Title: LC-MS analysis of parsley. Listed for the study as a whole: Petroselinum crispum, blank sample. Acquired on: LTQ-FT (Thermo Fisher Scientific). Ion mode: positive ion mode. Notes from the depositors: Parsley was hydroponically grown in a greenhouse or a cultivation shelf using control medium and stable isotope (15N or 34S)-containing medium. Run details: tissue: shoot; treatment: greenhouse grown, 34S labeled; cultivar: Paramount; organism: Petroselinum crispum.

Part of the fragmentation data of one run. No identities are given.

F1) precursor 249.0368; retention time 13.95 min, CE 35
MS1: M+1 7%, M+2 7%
strong (>30%): 120.020 231.089
weak (<5%): 147.930 172.996 231.985

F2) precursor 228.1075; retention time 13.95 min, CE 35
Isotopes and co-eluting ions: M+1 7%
strong (>30%): 192.842
medium (5-30%): 211.049
weak (<5%): 182.098

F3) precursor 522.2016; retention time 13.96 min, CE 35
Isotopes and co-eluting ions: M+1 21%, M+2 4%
strong (>30%): 324.956 342.401 343.138
medium (5-30%): 195.216 372.386 486.334 503.703 505.062
weak (<5%): 156.097 163.089 448.276

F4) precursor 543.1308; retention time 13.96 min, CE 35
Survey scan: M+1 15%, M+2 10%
strong (>30%): 381.132
weak (<5%): 363.071

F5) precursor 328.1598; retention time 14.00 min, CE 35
strong (>30%): 166.017
medium (5-30%): 118.096 147.972 310.216

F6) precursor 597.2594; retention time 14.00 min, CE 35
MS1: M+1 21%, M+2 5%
strong (>30%): 465.098 489.208 507.374 531.116 579.486
medium (5-30%): 262.314 334.415 376.832 421.213 423.251 464.058 467.953 512.843 561.075

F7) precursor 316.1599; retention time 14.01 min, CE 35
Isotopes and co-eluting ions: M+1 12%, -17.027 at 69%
strong (>30%): 154.010 270.138 298.154
medium (5-30%): 115.089 135.136 137.058 152.018 200.074 202.956 228.923 257.159 260.074 271.237 297.225

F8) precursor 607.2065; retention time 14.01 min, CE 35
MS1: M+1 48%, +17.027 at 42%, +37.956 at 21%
strong (>30%): 256.184 296.719 310.007 328.234 351.103 416.095 419.448 431.116 445.273 474.357 502.167 506.361 532.226 589.061

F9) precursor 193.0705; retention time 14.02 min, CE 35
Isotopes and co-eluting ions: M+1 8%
strong (>30%): 128.924 156.907 174.120 175.040 175.964
medium (5-30%): 75.876 89.999 118.940 120.944 136.945 149.868 164.095 165.015 169.938

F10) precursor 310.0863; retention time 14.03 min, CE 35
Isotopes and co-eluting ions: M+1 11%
strong (>30%): 181.006
medium (5-30%): 163.923 235.022 292.124

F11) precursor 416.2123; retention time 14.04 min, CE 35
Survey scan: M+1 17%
strong (>30%): 136.891 298.887
medium (5-30%): 117.969 298.062

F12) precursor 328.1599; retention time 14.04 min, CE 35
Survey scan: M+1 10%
strong (>30%): 165.970 310.100
medium (5-30%): 147.865 230.998 268.284
weak (<5%): 195.085 195.953 282.330 283.229 285.245 286.330

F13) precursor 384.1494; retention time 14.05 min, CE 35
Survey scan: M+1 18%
strong (>30%): 117.929
medium (5-30%): 156.058 204.082 222.095 235.279 252.174 255.117 259.156 261.192 295.123 366.265
weak (<5%): 258.005 271.266 370.824

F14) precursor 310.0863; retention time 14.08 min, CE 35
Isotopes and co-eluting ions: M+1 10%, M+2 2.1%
strong (>30%): 180.979
medium (5-30%): 163.979 235.098 292.128

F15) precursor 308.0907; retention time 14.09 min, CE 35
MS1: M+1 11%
strong (>30%): 178.958
medium (5-30%): 162.068 233.026 290.042

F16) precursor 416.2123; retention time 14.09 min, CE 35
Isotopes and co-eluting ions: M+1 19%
strong (>30%): 136.970 298.785
medium (5-30%): 117.994 254.184 397.317 398.258

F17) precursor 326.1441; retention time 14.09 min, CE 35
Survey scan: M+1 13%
strong (>30%): 118.116 269.218 270.214 308.240
medium (5-30%): 156.147 163.870 169.972 194.150 233.008 244.079 260.067 268.300 298.186 309.205

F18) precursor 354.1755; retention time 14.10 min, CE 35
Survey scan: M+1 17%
strong (>30%): 174.090 181.028
medium (5-30%): 118.057 128.031 146.057 156.007 163.986 192.079 250.792 278.138 288.195 293.141 336.206 337.072

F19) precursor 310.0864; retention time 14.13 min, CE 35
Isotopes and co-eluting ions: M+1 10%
strong (>30%): 180.972
medium (5-30%): 164.015 235.061 292.037

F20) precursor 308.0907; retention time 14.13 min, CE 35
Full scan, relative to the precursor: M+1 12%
strong (>30%): 178.994
medium (5-30%): 161.927 233.040 289.970

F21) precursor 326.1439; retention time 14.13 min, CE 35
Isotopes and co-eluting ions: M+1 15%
strong (>30%): 268.139 269.163 270.176
medium (5-30%): 117.935 145.876 148.153 164.097 209.950 233.137 296.089 298.246 308.290 309.052 320.319

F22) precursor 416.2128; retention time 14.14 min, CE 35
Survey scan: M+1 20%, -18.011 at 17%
strong (>30%): 136.990 254.289 380.022 398.247
medium (5-30%): 118.079 132.980 234.997 282.207 328.252 362.121 363.160 372.076 397.238 399.300

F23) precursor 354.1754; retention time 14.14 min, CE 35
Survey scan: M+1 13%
strong (>30%): 156.060 174.073 181.054 326.406 336.173
medium (5-30%): 145.980 163.998 179.100 192.191 278.134 293.077
weak (<5%): 252.295 263.768 280.227

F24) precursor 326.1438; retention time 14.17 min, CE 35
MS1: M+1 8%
strong (>30%): 269.150 308.116
medium (5-30%): 164.057 264.020 268.160 270.088 280.125 298.035 309.104
weak (<5%): 180.098 193.885 235.845 262.921 289.840

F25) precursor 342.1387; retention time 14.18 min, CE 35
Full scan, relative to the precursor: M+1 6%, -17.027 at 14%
strong (>30%): 118.023 180.051 314.282 324.129
medium (5-30%): 130.013 195.104 212.964 225.285 227.259 236.030 245.252 296.023 297.177 325.213

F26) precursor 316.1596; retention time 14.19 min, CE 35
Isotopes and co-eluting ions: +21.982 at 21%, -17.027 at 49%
strong (>30%): 154.044 298.130
medium (5-30%): 136.004 151.991 194.087 195.072 228.970 270.181 272.141 299.146 300.985 307.189
weak (<5%): 209.074 283.914

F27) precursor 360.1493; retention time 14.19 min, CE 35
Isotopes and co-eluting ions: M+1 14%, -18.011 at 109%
strong (>30%): 198.205 270.120 324.231 341.687
medium (5-30%): 162.046 180.007 196.170 223.095 263.086 290.092 294.201 306.965 313.889 340.778

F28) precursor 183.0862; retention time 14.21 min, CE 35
strong (>30%): 147.041 164.955
medium (5-30%): 128.966
weak (<5%): 68.951 110.950

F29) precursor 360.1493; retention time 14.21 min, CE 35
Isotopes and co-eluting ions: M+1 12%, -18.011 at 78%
strong (>30%): 198.099 270.128 297.767 324.205 332.140 342.287
medium (5-30%): 178.174 179.957 196.194 229.070 271.116 272.208 295.838 300.145

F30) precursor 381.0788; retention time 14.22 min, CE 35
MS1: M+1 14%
strong (>30%): 201.100 219.053 252.158 291.033 319.025 363.079
medium (5-30%): 235.090 242.916 247.008 293.089 335.261 337.050 345.168 361.949

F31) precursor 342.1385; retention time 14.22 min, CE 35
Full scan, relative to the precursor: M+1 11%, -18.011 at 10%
strong (>30%): 118.001 179.969 324.392
medium (5-30%): 161.977 213.175 245.188 280.159 295.805 306.267 313.804
weak (<5%): 162.979 200.927 282.147 307.326

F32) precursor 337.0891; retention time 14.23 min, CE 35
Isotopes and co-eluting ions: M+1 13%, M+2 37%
strong (>30%): 174.124 175.030 301.000 319.034 320.112
medium (5-30%): 130.029 156.145 189.005 249.305 256.147 287.243 301.936 309.273 318.318

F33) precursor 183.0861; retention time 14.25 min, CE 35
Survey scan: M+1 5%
strong (>30%): 146.985 164.961
medium (5-30%): 128.943
weak (<5%): 68.980 110.940

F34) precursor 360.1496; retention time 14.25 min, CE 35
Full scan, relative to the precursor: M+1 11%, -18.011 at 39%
strong (>30%): 197.195 198.141 270.112 341.422 342.196
medium (5-30%): 180.162 185.028 213.011 276.265 294.206 299.373 324.204 329.849 343.127

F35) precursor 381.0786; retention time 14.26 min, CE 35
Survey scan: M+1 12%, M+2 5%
strong (>30%): 201.047 219.061 291.050 319.047 362.996
medium (5-30%): 218.202 246.943 250.903 252.118 265.011 362.177
weak (<5%): 243.103 335.231 371.196

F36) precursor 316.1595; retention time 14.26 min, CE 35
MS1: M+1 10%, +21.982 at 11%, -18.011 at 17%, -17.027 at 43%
strong (>30%): 153.964 298.206
medium (5-30%): 135.951 136.912 272.091 273.250 286.906 297.311 299.203 301.145 306.975
weak (<5%): 245.165 256.151 281.163

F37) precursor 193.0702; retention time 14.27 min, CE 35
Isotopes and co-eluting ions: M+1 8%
strong (>30%): 146.873 156.924
medium (5-30%): 128.973 164.871 175.082
weak (<5%): 170.107 176.154

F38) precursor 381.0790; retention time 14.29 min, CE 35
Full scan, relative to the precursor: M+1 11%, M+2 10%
strong (>30%): 200.986 219.017 290.968 319.078 363.163
medium (5-30%): 235.222 251.134 252.093 292.893 321.062 345.034 349.188 362.447
weak (<5%): 272.936

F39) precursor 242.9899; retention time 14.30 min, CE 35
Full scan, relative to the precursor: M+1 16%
strong (>30%): 196.060 223.997 224.953
medium (5-30%): 85.009 177.192 183.081 197.125 199.161 207.183 226.168
weak (<5%): 128.041 128.989 215.241

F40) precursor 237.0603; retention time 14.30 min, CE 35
strong (>30%): 166.020
medium (5-30%): 150.997 167.076 219.166
weak (<5%): 180.024 191.131 221.104

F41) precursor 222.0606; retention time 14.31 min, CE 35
strong (>30%): 112.925 169.003 204.068 204.845
medium (5-30%): 143.016 152.071 176.097
weak (<5%): 106.034

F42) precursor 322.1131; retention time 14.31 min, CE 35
strong (>30%): 118.037 193.080 277.918
medium (5-30%): 130.090 160.028 180.005 181.114 234.139 286.151 304.072
weak (<5%): 162.172 163.962 260.126 305.069

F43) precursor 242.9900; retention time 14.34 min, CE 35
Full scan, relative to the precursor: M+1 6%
strong (>30%): 196.075 197.166 224.013 225.023
medium (5-30%): 84.080 102.923 129.059 165.068 183.012 188.970 198.045 214.242 226.036
weak (<5%): 145.086

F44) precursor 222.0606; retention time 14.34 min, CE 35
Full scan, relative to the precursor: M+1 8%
strong (>30%): 186.900
medium (5-30%): 112.984 168.972 203.940

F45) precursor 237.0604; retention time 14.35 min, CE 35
strong (>30%): 165.983
medium (5-30%): 151.042 167.062 191.048 209.036 219.053
weak (<5%): 220.168

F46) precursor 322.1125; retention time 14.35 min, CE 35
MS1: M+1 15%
strong (>30%): 118.005
medium (5-30%): 180.161 181.048 193.043 277.980 304.165
weak (<5%): 160.066 303.273

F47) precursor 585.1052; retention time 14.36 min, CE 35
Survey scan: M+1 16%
strong (>30%): 381.196 566.988
medium (5-30%): 379.144 393.325 405.150 409.108 423.174 439.101 450.839 452.124 456.080 483.006 493.075 567.760

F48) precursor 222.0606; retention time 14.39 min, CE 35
strong (>30%): 186.926
medium (5-30%): 113.041 168.993 203.977 204.824

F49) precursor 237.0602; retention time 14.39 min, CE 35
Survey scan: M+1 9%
strong (>30%): 166.040
medium (5-30%): 150.910 167.111 191.202 219.031 221.095
weak (<5%): 207.020 209.038

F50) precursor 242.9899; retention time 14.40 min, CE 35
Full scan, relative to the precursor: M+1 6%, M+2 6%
strong (>30%): 196.085 197.107 224.023 225.213
medium (5-30%): 128.118 144.104 144.977 182.817 189.013 199.083 207.222 214.173 215.186 226.136

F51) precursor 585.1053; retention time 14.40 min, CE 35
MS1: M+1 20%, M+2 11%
strong (>30%): 381.164 566.932
medium (5-30%): 343.183 362.838 405.128 409.158 413.294 423.163 452.133 493.137 505.195 525.091
weak (<5%): 376.188 485.266

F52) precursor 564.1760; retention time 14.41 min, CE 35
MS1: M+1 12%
strong (>30%): 360.168 545.948
medium (5-30%): 313.030 330.139 345.181 361.137 370.283 379.260 431.118 456.938 460.408 463.955 518.024 547.544

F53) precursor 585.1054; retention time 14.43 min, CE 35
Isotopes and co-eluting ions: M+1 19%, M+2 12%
strong (>30%): 381.004
medium (5-30%): 303.008 409.043 523.336 566.300 567.163
weak (<5%): 242.926 268.117 333.144 376.958 404.927 451.231 462.787 573.599

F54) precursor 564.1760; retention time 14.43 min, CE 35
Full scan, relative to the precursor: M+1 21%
strong (>30%): 313.146 325.047 360.093 388.389 474.113 546.157 556.060
medium (5-30%): 175.071 343.138 384.113 401.748 406.156 471.948 514.023

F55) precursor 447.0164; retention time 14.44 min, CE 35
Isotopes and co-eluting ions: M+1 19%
strong (>30%): 152.040 428.484 429.305
medium (5-30%): 152.953 243.031 249.169 293.006 313.214 314.225 315.265 323.190 355.089 393.290 403.304

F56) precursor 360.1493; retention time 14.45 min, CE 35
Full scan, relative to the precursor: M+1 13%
strong (>30%): 268.983 315.194 342.955
medium (5-30%): 198.049 198.998 241.854 271.280 281.127 282.945 299.098 316.947 325.066 325.913 344.005

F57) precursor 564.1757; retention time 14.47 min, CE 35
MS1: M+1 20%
strong (>30%): 360.043
medium (5-30%): 300.264 302.294 324.852 330.377 342.952 361.205 365.026 397.119 402.116 466.331 474.008 546.234 547.533

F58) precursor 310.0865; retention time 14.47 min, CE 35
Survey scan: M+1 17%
strong (>30%): 180.957
medium (5-30%): 163.969 235.154 292.068

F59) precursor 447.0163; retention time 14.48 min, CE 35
strong (>30%): 151.961 355.100 372.226 429.217
medium (5-30%): 236.798 249.129 284.236 313.038 315.203 331.229 340.847 367.112 387.193 403.229

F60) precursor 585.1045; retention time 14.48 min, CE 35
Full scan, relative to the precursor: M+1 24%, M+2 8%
strong (>30%): 382.127 567.924
medium (5-30%): 369.121 379.243 381.016 406.383 410.163 424.249 451.965 455.067 461.426 512.688 524.392 550.259

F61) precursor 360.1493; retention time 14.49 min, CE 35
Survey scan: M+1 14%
strong (>30%): 269.080 325.999 343.012
medium (5-30%): 199.040 248.123 270.947 273.145 280.770 307.004 314.714 315.316 325.137 328.821 343.976

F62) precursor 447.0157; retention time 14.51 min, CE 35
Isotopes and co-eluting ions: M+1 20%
strong (>30%): 151.999 242.932 355.066 429.192
medium (5-30%): 248.932 285.240 314.030 314.942 330.258 387.167 403.347 411.075 428.488 431.164

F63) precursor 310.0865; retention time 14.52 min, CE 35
strong (>30%): 180.919
medium (5-30%): 163.948 235.119 292.089

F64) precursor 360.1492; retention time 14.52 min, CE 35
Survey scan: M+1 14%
strong (>30%): 269.049 315.066 343.151
medium (5-30%): 198.973 222.898 226.982 294.270 299.053 300.232 317.305 325.381 326.040 344.132
weak (<5%): 313.017

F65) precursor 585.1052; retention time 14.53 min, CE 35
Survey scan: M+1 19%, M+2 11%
strong (>30%): 272.187 381.159 414.680 422.905 424.125 465.847 482.022 567.809 568.985
medium (5-30%): 445.530 481.358 490.656 497.048 549.457

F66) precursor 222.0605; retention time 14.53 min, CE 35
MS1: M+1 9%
strong (>30%): 187.801
medium (5-30%): 169.950 186.962 205.124 205.943 207.051
weak (<5%): 113.912 162.936

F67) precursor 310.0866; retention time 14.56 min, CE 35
strong (>30%): 180.956
medium (5-30%): 163.952 235.087 292.113

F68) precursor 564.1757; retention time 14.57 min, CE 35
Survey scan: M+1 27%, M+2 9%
strong (>30%): 361.106 546.823
medium (5-30%): 223.027 251.153 372.348 383.008 396.897 403.347 412.964 431.103 449.494 467.182 471.085 536.136

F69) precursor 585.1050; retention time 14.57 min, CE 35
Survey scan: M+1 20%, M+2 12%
strong (>30%): 359.159 382.310 409.431 423.334 475.949 493.778 567.775 568.402
medium (5-30%): 381.192 397.064 406.070 424.235 520.553 539.681

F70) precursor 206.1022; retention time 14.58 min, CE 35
strong (>30%): 188.051
medium (5-30%): 84.009 146.113 160.130 170.099 183.905
weak (<5%): 178.027

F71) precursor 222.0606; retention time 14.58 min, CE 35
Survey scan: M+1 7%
strong (>30%): 187.992
medium (5-30%): 114.030 152.086 163.103 170.056 177.053 195.043 205.041 205.847 206.989
weak (<5%): 113.045 193.079

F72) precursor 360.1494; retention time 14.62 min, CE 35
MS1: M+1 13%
strong (>30%): 324.866 342.673
medium (5-30%): 126.977 162.914 198.069 288.955 306.799 324.096
weak (<5%): 145.036 258.856 276.717 293.145

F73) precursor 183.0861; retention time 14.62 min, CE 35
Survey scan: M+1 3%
strong (>30%): 146.955 164.944
medium (5-30%): 129.035
weak (<5%): 68.956 141.990

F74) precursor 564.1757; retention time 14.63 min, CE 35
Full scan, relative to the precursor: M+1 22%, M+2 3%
strong (>30%): 271.149 360.983 362.089 431.132 547.080
medium (5-30%): 313.714 343.151 385.046 402.767 413.078 425.429 432.780 447.671 473.428

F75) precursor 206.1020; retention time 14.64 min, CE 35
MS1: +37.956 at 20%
strong (>30%): 187.971
medium (5-30%): 160.115 169.994 184.069
weak (<5%): 83.909

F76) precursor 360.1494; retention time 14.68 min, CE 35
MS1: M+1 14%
strong (>30%): 324.848 342.956
medium (5-30%): 162.983 179.919 197.910 276.768 289.186 306.950 323.848 342.231
weak (<5%): 144.899

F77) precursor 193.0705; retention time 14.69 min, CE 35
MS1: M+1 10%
strong (>30%): 146.808 156.939
medium (5-30%): 129.078 162.997 164.948 175.021
weak (<5%): 137.114

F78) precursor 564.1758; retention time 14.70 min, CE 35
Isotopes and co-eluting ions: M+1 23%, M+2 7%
strong (>30%): 361.036 467.103 547.033
medium (5-30%): 222.954 243.125 359.192 362.058 370.991 382.960 402.870 419.252 431.403 518.513 548.566

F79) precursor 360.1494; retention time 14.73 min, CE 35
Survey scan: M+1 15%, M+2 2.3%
strong (>30%): 324.902 342.732
medium (5-30%): 126.967 198.058 289.000 306.960
weak (<5%): 144.914 162.871 180.000 258.820

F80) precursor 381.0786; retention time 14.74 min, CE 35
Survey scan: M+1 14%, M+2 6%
strong (>30%): 200.982 219.004 251.194 319.014
medium (5-30%): 210.117 233.192 234.077 252.059 291.122 293.119 362.837
weak (<5%): 147.986 216.077 344.670

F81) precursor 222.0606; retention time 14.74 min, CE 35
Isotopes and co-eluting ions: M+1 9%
strong (>30%): 186.790
medium (5-30%): 112.963 168.962 204.118 204.926

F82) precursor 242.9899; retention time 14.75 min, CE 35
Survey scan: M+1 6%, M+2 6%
strong (>30%): 197.023 224.014 225.029
medium (5-30%): 84.973 128.149 129.106 132.023 144.057 145.040 183.083 188.771 195.952 198.194 226.219

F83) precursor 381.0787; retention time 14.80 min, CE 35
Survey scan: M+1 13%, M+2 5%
strong (>30%): 200.976 218.969 250.936 319.057
medium (5-30%): 252.227 290.130 291.109 293.159 345.097 363.041
weak (<5%): 216.134 264.959 344.265

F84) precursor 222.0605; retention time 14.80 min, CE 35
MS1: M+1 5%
strong (>30%): 186.773
medium (5-30%): 112.869 169.012 204.036 204.903

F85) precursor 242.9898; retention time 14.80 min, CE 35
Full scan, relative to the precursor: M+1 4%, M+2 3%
strong (>30%): 197.033 223.974 225.050
medium (5-30%): 84.072 84.991 128.050 129.022 131.954 144.013 196.091 198.170 206.825 208.208 214.252

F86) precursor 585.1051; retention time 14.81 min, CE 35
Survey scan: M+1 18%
strong (>30%): 381.065 493.239 567.144
medium (5-30%): 320.774 332.811 362.862 393.079 405.080 409.239 422.481 423.106 480.153 523.355 566.232

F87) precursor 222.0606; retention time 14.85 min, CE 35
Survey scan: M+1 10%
strong (>30%): 186.816
medium (5-30%): 112.980 169.057 203.978 204.808

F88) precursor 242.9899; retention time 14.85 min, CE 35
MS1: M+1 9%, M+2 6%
strong (>30%): 197.088 223.927 225.073
medium (5-30%): 83.979 84.997 127.895 129.053 131.990 145.080 157.883 196.127 198.045 199.220 206.990

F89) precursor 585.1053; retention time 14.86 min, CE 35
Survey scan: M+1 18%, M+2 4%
strong (>30%): 381.150 423.040 493.287 567.373
medium (5-30%): 291.033 303.064 363.212 404.977 409.126 422.141 495.085 505.049 523.271 566.355

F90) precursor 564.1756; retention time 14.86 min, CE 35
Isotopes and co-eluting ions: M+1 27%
strong (>30%): 413.005
medium (5-30%): 238.129 255.161 312.957 359.089 360.285 361.231 376.213 377.132 394.482 395.140 437.523 457.903 465.995

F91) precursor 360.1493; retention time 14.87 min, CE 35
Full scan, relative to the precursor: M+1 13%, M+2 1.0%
strong (>30%): 325.897 342.977
medium (5-30%): 147.145 163.846 256.912 268.954 270.871 314.912 317.073 342.349 344.026
weak (<5%): 137.059 177.036 280.817
